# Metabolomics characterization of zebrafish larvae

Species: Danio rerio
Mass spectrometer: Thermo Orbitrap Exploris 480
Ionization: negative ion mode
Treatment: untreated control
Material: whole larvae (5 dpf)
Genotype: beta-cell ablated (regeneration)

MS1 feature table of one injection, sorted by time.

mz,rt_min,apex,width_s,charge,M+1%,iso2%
267.976,2.81,3.5e5,4,-,-,-
157.087,2.81,3.5e5,10,-,-,-
176.817,2.81,3.0e5,9,-,-,-
294.062,2.81,2.8e5,3,-,-,-
257.139,2.81,2.1e5,5,-,-,-
223.798,2.81,2.0e5,7,-,-,-
246.073,2.81,1.9e5,4,-,-,-
220.055,2.81,1.6e5,4,-,-,-
364.122,2.81,1.6e5,5,-,-,-
168.041,2.81,1.4e5,4,-,-,-
216.830,2.81,1.4e5,7,-,-,-
273.134,2.81,1.4e5,7,-,-,-
378.068,2.81,1.3e5,3,-,-,-
245.096,2.81,1.2e5,3,-,-,-
271.744,2.81,1.2e5,7,-,-,-
593.369,2.81,1.1e5,8,-,-,-
472.114,2.81,1.1e5,3,-,-,-
477.250,2.81,1.1e5,3,-,-,-
897.548,2.81,9.6e4,10,-,-,-
773.533,2.81,9.1e4,16,-,-,-
231.160,2.81,8.8e4,7,-,-,-
259.191,2.81,8.7e4,4,-,-,-
255.124,2.81,7.9e4,12,-,-,-
276.128,2.81,7.7e4,3,-,-,-
215.129,2.81,7.7e4,9,-,-,-
203.129,2.81,7.1e4,7,-,-,-
304.660,2.81,7.1e4,5,-,-,-
232.925,2.81,6.8e4,6,-,-,-
271.155,2.81,6.3e4,8,-,-,-
461.276,2.81,6.2e4,6,-,-,-
301.202,2.81,5.9e4,12,-,-,-
389.218,2.81,5.8e4,9,-,-,-
318.175,2.81,5.7e4,3,-,-,-
188.531,2.82,5.9e5,4,-,-,-
238.076,2.82,5.0e5,3,-,-,-
241.073,2.82,2.1e5,4,-,-,-
233.030,2.82,1.7e5,4,-,-,-
116.934,2.82,1.7e5,20,-,-,-
280.119,2.82,1.7e5,4,-,-,-
591.354,2.82,1.5e5,3,1,43,-
297.057,2.82,1.4e5,3,-,-,-
761.516,2.82,1.3e5,18,-,-,-
224.026,2.82,1.3e5,3,-,-,-
259.099,2.82,1.1e5,3,-,-,-
236.093,2.82,1.1e5,3,-,-,-
169.087,2.82,1.1e5,8,-,-,-
203.869,2.82,1.1e5,15,-,-,-
143.071,2.82,1.0e5,8,-,-,-
201.113,2.82,9.9e4,10,-,-,-
207.103,2.82,9.4e4,3,-,-,-
127.897,2.82,8.6e4,11,-,-,-
175.097,2.82,7.7e4,5,-,-,-
263.150,2.82,7.7e4,7,-,-,-
445.244,2.82,7.1e4,6,-,-,-
89.941,2.82,7.0e4,17,-,-,-
477.590,2.82,5.9e4,5,-,-,-
489.082,2.82,5.7e4,4,-,-,-
217.108,2.83,6.6e5,5,1,11,-
251.059,2.83,4.8e5,7,-,-,-
264.091,2.83,4.8e5,5,1,11,-
255.078,2.83,3.5e5,4,-,-,-
343.150,2.83,2.7e5,3,2,36,-
204.104,2.83,1.6e5,7,-,-,-
132.929,2.83,1.5e5,16,-,-,-
413.182,2.83,1.4e5,4,-,-,-
225.796,2.83,1.1e5,7,-,-,-
286.204,2.83,1.1e5,3,-,-,-
378.168,2.83,1.1e5,3,-,-,-
312.629,2.83,9.3e4,3,-,-,-
191.020,2.83,9.1e4,3,-,-,-
291.145,2.83,8.0e4,7,-,-,-
390.138,2.83,7.6e4,3,-,-,-
377.218,2.83,6.7e4,5,-,-,-
240.088,2.83,6.5e4,3,-,-,-
261.171,2.83,6.2e4,6,-,-,-
359.114,2.83,6.0e4,3,-,-,-
127.040,2.83,5.7e4,8,-,-,-
193.035,2.84,3.9e5,4,-,-,-
286.003,2.84,3.3e5,4,-,-,-
228.084,2.84,2.9e5,3,-,-,-
106.041,2.84,2.3e5,7,-,-,-
271.039,2.84,2.3e5,4,-,-,-
125.900,2.84,2.3e5,14,-,-,-
248.060,2.84,2.1e5,5,-,-,-
297.088,2.84,2.1e5,4,-,-,-
296.096,2.84,1.8e5,3,-,-,-
221.801,2.84,1.5e5,7,-,-,-
322.123,2.84,1.4e5,3,-,-,-
245.103,2.84,1.4e5,5,-,-,-
447.260,2.84,1.3e5,5,-,-,-
578.134,2.84,1.3e5,3,-,-,-
389.029,2.84,1.1e5,3,-,-,-
300.939,2.84,1.1e5,14,-,-,-
444.123,2.84,9.8e4,3,-,-,-
300.629,2.84,9.7e4,3,-,-,-
237.088,2.84,8.8e4,5,-,-,-
457.174,2.84,7.8e4,3,-,-,-
225.077,2.84,7.7e4,3,-,-,-
201.077,2.84,6.8e4,16,-,-,-
139.004,2.84,6.3e4,5,-,-,-
